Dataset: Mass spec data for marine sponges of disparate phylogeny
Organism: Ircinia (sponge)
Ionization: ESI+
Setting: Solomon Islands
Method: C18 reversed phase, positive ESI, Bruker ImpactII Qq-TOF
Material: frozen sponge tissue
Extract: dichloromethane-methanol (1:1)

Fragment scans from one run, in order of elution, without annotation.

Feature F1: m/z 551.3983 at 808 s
95.0856  1, 105.0698  5, 187.0866  3, 188.0941  14, 189.0975  2, 227.1177  13, 228.1227  2, 241.1330  4
242.1412  30, 243.1447  5, 255.1492  2, 345.1962  2, 346.2033  4, 516.4041  4, 533.2798  2, 548.4293  12
549.4357  5, 551.4005  100

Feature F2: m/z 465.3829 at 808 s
81.0698  8, 95.0854  12, 109.1008  11, 121.1012  6, 123.0439  8, 137.0704  6, 178.0855  7, 185.0593  11
189.1018  6, 196.0966  7, 203.1177  6, 206.1402  6, 207.1493  11, 245.1643  6, 260.1878  7, 408.3260  11
463.2519  12, 465.3843  100

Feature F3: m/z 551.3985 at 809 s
105.0694  3, 187.0863  2, 188.0939  12, 189.0978  1, 201.1011  2, 227.1174  11, 228.1208  1, 241.1334  4
242.1408  28, 243.1436  3, 255.1480  2, 345.1958  3, 346.2041  3, 516.4036  3, 533.2802  1, 548.4290  10
549.4355  4, 551.3995  100

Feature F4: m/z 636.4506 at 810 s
145.0760  4, 287.1050  3, 288.1128  4, 329.2085  22, 330.2118  4, 331.1689  3, 342.1602  7, 343.1636  3
344.1760  23, 345.1812  7, 384.2095  3, 399.2325  4, 410.2218  4, 548.3640  4, 604.4271  30, 605.4304  20
606.4361  5, 636.4528  100

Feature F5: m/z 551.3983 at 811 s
105.0695  4, 187.0861  3, 188.0938  13, 227.1170  12, 228.1211  2, 241.1332  4, 242.1409  26, 243.1450  5
255.1479  2, 272.1820  1, 345.1954  3, 346.2036  2, 369.3345  1, 516.4010  3, 533.2778  2, 548.4285  10
549.4340  4, 551.3991  100

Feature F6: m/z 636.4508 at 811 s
145.0752  4, 287.1050  3, 288.1126  5, 329.2083  17, 330.2117  5, 331.1664  4, 342.1609  5, 344.1755  24
345.1810  6, 346.1891  4, 384.2042  3, 399.2289  5, 410.2233  3, 548.3652  3, 604.4265  29, 605.4307  15
606.4337  6, 636.4523  100

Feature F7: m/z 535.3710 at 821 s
89.0415  7, 273.1600  3, 274.1660  4, 276.1286  6, 285.1596  4, 287.1205  12, 299.1750  6, 301.1376  14
311.2123  5, 313.1745  10, 315.1527  7, 328.2140  7, 329.1666  3, 330.1761  12, 331.1784  3, 506.3973  3
533.4106  49, 535.3715  100

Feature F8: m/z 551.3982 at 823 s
188.0939  2, 227.1177  2, 242.1411  4, 291.1499  1, 292.1563  7, 293.1600  1, 303.1487  10, 304.1520  2
317.1641  14, 318.1683  3, 329.2006  10, 330.2046  2, 331.1801  7, 332.1837  2, 345.1960  3, 346.2030  12
347.2066  3, 551.3990  100

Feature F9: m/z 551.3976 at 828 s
105.0697  1, 242.1409  1, 291.1490  2, 292.1569  7, 293.1604  2, 303.1489  9, 304.1522  2, 305.1641  1
317.1645  14, 318.1682  3, 329.2009  11, 330.2043  2, 331.1804  8, 332.1838  2, 345.1958  3, 346.2036  13
347.2067  3, 551.3994  100

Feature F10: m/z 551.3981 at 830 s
105.0695  1, 242.1414  1, 291.1494  1, 292.1570  7, 293.1598  1, 303.1489  9, 304.1526  2, 305.1641  1
317.1647  13, 318.1681  3, 329.2011  10, 330.2045  3, 331.1802  7, 332.1838  1, 345.1960  3, 346.2035  12
347.2069  3, 551.3993  100

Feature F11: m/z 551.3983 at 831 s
105.0693  1, 242.1413  1, 291.1488  2, 292.1568  7, 293.1599  1, 303.1489  9, 304.1527  2, 305.1646  1
317.1646  13, 318.1682  3, 329.2011  10, 330.2045  3, 331.1804  6, 332.1830  2, 345.1959  3, 346.2034  11
347.2070  3, 551.3995  100

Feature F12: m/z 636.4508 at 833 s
331.1685  7, 344.1767  10, 356.1773  5, 373.1655  9, 503.3270  12, 504.3314  5, 548.3644  7, 562.3651  12
563.3662  6, 604.4272  39, 605.4304  20, 606.3542  19, 606.4337  5, 607.3563  8, 633.4166  7, 634.4216  8
636.4526  100

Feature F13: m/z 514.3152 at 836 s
257.1646  11, 258.1723  48, 269.1646  74, 271.1805  9, 283.1802  100, 284.1842  9, 295.2165  75, 296.2195  6
297.1961  51, 300.1228  11, 311.2114  21, 312.2190  86, 313.2224  7, 447.3369  6, 450.2639  13, 452.2785  7
482.2898  20, 483.2934  5

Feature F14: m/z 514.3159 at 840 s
257.1651  10, 258.1723  47, 269.1644  70, 271.1801  10, 283.1801  100, 284.1848  8, 295.2164  71, 296.2194  7
297.1958  53, 300.1230  10, 311.2114  20, 312.2193  81, 313.2231  6, 447.3367  5, 450.2638  14, 452.2791  7
482.2900  18, 483.2930  6

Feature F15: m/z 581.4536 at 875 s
163.0750  5, 176.1069  11, 332.2000  10, 346.2170  6, 360.2317  25, 361.2340  6, 374.2469  5, 375.2555  22
376.2588  5, 436.3587  11, 579.4169  17, 581.4542  100

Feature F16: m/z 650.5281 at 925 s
81.0694  2, 224.1063  2, 226.1234  1, 237.1150  2, 240.1381  2, 294.1855  5, 295.1901  2, 390.2804  2
402.2803  1, 428.3303  2, 430.3113  2, 445.3321  2, 498.3740  12, 499.3765  4, 500.3856  2, 650.5299  100

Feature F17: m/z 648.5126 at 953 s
81.0695  4, 95.0853  2, 226.1218  7, 250.1214  4, 290.1535  4, 292.1691  57, 293.1722  14, 360.2320  21
361.2358  5, 390.2767  3, 402.2794  3, 428.2950  5, 442.3100  3, 496.3575  17, 497.3608  7, 498.3713  5
646.4973  9, 648.5137  100

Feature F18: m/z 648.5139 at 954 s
81.0696  3, 95.0852  2, 226.1223  6, 250.1220  3, 290.1538  4, 292.1689  59, 293.1724  11, 360.2318  21
361.2356  5, 402.2791  3, 428.2939  5, 442.3107  3, 496.3571  17, 497.3601  7, 498.3712  5, 646.4977  5
648.5131  100

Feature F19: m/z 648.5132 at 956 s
81.0701  3, 95.0856  3, 226.1222  6, 250.1217  3, 290.1540  3, 292.1691  57, 293.1728  12, 360.2319  19
361.2356  5, 402.2792  2, 428.2940  4, 429.2986  2, 442.3104  2, 496.3574  18, 497.3608  7, 498.3713  6
646.4984  4, 648.5131  100

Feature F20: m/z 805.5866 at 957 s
109.1011  4, 124.9999  4, 184.0728  100, 185.0768  4, 606.3930  4, 805.5867  39

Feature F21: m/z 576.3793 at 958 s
69.0698  5, 81.0699  11, 95.0853  6, 240.0771  4, 272.1020  12, 282.1229  9, 326.1491  9, 576.3793  100

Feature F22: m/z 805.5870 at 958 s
86.0966  3, 95.0852  4, 124.9993  3, 184.0730  100, 185.0761  6, 346.1420  4, 606.3940  5, 756.5356  3
773.5611  3, 805.5875  47

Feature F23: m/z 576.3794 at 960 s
81.0695  10, 95.0856  5, 209.0545  4, 272.1027  8, 282.1247  6, 294.1227  5, 308.1384  5, 313.1174  10
326.1503  7, 340.1635  5, 573.3721  5, 574.3733  5, 576.3790  100

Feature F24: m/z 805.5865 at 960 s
95.0856  4, 184.0729  100, 185.0754  5, 606.3944  3, 805.5871  36

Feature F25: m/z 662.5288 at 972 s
509.4937  5, 662.5293  100

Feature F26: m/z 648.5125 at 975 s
81.0694  4, 292.1687  33, 293.1720  7, 294.1833  4, 360.2318  80, 361.2349  20, 362.2421  5, 376.2625  5
428.2946  8, 429.2974  4, 496.3586  5, 498.3732  27, 499.3766  9, 648.5132  100

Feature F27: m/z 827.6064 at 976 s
184.0730  100, 185.0757  4, 810.5632  4, 824.6146  3, 825.5919  6, 827.6096  15

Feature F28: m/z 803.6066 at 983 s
184.0729  100, 185.0764  5, 800.5788  5, 801.5880  8, 803.6089  41

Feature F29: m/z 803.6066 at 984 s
184.0729  100, 185.0760  5, 800.5793  6, 801.5894  7, 803.6085  38

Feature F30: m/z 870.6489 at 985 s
97.0758  100, 98.0794  5, 184.0728  13, 232.1203  6, 285.1591  9, 286.1669  11, 353.2225  6, 421.2839  12
489.3478  46, 490.3526  23, 840.6039  16, 841.6068  8, 867.6269  7, 868.6313  10, 870.6503  59

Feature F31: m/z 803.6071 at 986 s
86.0966  3, 184.0730  100, 185.0759  5, 800.5770  5, 801.5919  9, 803.6077  38

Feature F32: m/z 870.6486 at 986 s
97.0758  100, 98.0785  7, 184.0729  12, 232.1216  5, 285.1589  12, 286.1665  11, 353.2230  7, 354.2277  4
421.2841  12, 422.2884  4, 489.3476  46, 490.3516  21, 491.3563  4, 840.6047  17, 841.6081  9, 867.6229  5
868.6317  10, 870.6491  62

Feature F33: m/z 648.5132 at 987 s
239.1299  3, 292.1688  33, 293.1733  9, 360.2314  99, 361.2351  26, 362.2385  3, 376.2628  4, 428.2944  9
429.2978  3, 498.3725  35, 499.3760  12, 648.5132  100

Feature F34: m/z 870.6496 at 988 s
97.0756  100, 98.0784  4, 184.0724  9, 232.1214  4, 285.1601  8, 286.1669  11, 353.2215  8, 354.2272  3
421.2839  10, 422.2896  3, 489.3472  54, 490.3516  19, 491.3552  6, 840.6035  17, 841.6057  8, 867.6252  4
868.6326  10, 870.6486  70

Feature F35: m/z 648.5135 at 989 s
184.0729  3, 292.1694  34, 293.1729  9, 360.2318  100, 361.2357  23, 362.2381  3, 376.2620  4, 428.2935  10
496.3582  3, 498.3734  33, 499.3757  12, 648.5138  99

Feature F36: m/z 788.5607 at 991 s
184.0729  80, 785.5326  14, 786.5386  8, 788.5618  100

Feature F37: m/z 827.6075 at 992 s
184.0730  100, 185.0755  6, 810.5665  6, 827.6081  81

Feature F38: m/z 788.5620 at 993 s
184.0730  64, 257.0908  4, 785.5363  10, 786.5420  5, 786.5904  6, 788.5616  100

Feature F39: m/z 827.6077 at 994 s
184.0729  77, 185.0761  4, 810.5650  4, 827.6086  100

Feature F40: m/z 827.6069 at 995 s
184.0732  76, 185.0761  4, 204.0894  2, 810.5636  3, 827.6090  100

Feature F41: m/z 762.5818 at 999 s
124.9996  3, 184.0730  100, 185.0769  8, 758.5682  6, 759.5703  10, 760.5701  13, 762.5823  50

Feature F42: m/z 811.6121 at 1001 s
184.0728  41, 185.0759  2, 188.0938  2, 401.2225  3, 402.2282  1, 469.2843  2, 809.5944  3, 811.6130  100

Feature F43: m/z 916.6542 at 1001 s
450.3725  7, 852.6024  9, 853.6089  5, 884.6292  23, 885.6339  18, 886.6335  5, 913.6133  7, 914.6204  7
916.6561  100

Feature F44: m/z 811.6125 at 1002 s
125.0000  1, 184.0731  16, 185.0764  1, 188.0943  2, 348.1826  1, 401.2228  2, 402.2289  1, 415.2385  1
469.2854  1, 470.2910  1, 537.3474  1, 605.4083  1, 606.4155  1, 809.5960  1, 811.6137  100

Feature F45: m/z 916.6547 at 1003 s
852.6035  10, 853.6080  6, 884.6312  25, 885.6337  14, 886.6363  6, 913.6180  6, 914.6308  10, 916.6566  100

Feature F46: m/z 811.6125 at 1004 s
184.0731  15, 185.0762  1, 188.0941  2, 401.2220  2, 402.2281  1, 415.2382  1, 469.2855  2, 537.3486  1
606.4166  1, 809.5980  1, 811.6140  100

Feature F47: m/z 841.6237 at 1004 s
184.0733  100, 185.0762  6, 809.5988  9, 810.5990  4, 824.5804  6, 841.6255  67

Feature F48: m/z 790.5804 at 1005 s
86.0963  4, 125.0002  6, 184.0732  96, 185.0770  5, 530.3270  5, 772.5302  8, 773.5353  5, 787.5856  5
788.5616  47, 790.5787  100

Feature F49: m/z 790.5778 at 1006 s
184.0733  98, 185.0759  5, 530.3307  5, 586.3914  5, 772.5335  7, 773.5318  4, 788.5646  39, 790.5791  100

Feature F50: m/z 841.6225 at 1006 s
184.0733  100, 185.0759  5, 809.5983  6, 810.6054  3, 824.5826  5, 839.6131  3, 841.6256  59

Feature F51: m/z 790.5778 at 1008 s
184.0729  96, 185.0771  4, 530.3267  6, 586.3901  4, 772.5280  5, 773.5348  3, 787.5314  3, 787.5751  4
788.5634  26, 790.5784  100

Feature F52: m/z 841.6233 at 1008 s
184.0728  100, 185.0764  5, 565.3780  5, 809.5986  11, 810.6013  6, 824.5804  5, 839.6164  4, 841.6244  71

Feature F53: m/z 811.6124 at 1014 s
184.0730  8, 188.0941  2, 401.2222  2, 402.2283  1, 415.2377  1, 469.2850  2, 470.2887  1, 537.3469  1
538.3506  1, 605.4099  1, 606.4166  1, 811.6136  100

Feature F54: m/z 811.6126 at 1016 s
184.0732  7, 188.0944  2, 401.2224  2, 402.2284  1, 415.2380  1, 469.2855  2, 470.2886  1, 537.3479  1
605.4105  1, 606.4174  1, 811.6140  100

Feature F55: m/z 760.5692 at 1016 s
81.0700  5, 86.0963  3, 95.0850  4, 109.1008  4, 121.1011  4, 124.9992  3, 135.1164  3, 147.1165  3
184.0728  100, 185.0754  6, 230.0807  3, 757.5916  3, 758.5686  13, 760.5690  24

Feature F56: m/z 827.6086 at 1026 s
184.0729  14, 185.0755  1, 364.1789  1, 417.2163  1, 418.2239  1, 485.2780  1, 499.2953  1, 553.3425  1
555.3575  1, 622.4108  1, 824.6155  1, 825.6281  9, 827.6079  100

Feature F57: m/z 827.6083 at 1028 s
184.0728  24, 185.0754  1, 364.1788  1, 418.2241  1, 485.2783  1, 553.3416  1, 555.3564  2, 556.3621  1
622.4102  1, 824.6113  1, 825.6273  11, 827.6077  100

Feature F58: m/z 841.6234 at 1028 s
184.0728  20, 809.5977  63, 810.6008  36, 811.6062  11, 812.6102  2, 839.6157  3, 841.6232  100

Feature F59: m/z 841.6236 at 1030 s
184.0728  24, 809.5971  80, 810.6010  47, 811.6046  14, 839.6159  4, 841.6236  100

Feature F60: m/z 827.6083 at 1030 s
184.0727  45, 185.0760  2, 555.3576  5, 556.3613  2, 824.6093  1, 825.6267  15, 827.6078  100

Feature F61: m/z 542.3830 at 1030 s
105.0695  29, 330.2777  17, 331.2823  5, 380.2946  6, 484.3574  25, 485.3626  7, 542.3832  100

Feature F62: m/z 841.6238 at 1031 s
184.0733  16, 809.5981  89, 810.6012  53, 811.6053  15, 812.6099  3, 839.6104  4, 841.6234  100

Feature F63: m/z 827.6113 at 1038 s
184.0730  100, 185.0764  5, 555.3583  6, 825.6290  37, 827.6110  53

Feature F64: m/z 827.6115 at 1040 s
184.0729  100, 185.0758  6, 555.3572  4, 825.6277  33, 827.6102  43

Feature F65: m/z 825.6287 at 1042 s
184.0728  100, 185.0759  4, 825.6285  34

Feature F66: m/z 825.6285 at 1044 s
184.0729  100, 185.0763  5, 555.3578  4, 825.6283  32

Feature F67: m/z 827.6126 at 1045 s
124.9995  3, 184.0728  100, 185.0763  4, 555.3581  6, 825.6274  18, 827.6121  30

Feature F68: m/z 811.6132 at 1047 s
184.0730  7, 188.0942  1, 348.1835  1, 401.2229  1, 402.2291  1, 469.2849  1, 483.3002  1, 537.3478  1
538.3526  1, 589.4147  1, 606.4175  1, 811.6135  100

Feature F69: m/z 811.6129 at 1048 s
184.0729  7, 188.0942  1, 348.1822  1, 401.2217  1, 402.2287  1, 469.2845  1, 537.3464  1, 538.3513  1
606.4177  1, 811.6128  100

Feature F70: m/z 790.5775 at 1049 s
86.0963  3, 104.1071  5, 124.9999  4, 184.0727  100, 185.0760  6, 530.3284  3, 787.6085  5, 788.5914  6
790.5773  73

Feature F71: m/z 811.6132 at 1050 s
184.0730  8, 185.0761  1, 188.0939  1, 348.1836  1, 401.2223  1, 402.2284  1, 469.2850  1, 537.3468  1
606.4185  1, 808.6196  1, 811.6133  100

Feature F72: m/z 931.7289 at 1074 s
208.1330  14, 220.1331  4, 261.1718  3, 262.1800  7, 330.2427  3, 398.3051  3, 466.3680  100, 467.3713  35
468.3746  5

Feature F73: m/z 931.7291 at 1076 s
109.1012  3, 208.1331  18, 220.1332  5, 261.1722  3, 262.1803  9, 330.2429  5, 398.3055  4, 410.3051  3
466.3680  100, 467.3716  34, 468.3751  5

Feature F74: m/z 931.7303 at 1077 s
109.1011  3, 208.1332  17, 220.1336  4, 261.1722  4, 262.1803  8, 330.2432  5, 398.3062  5, 466.3682  100
467.3715  35, 468.3757  6
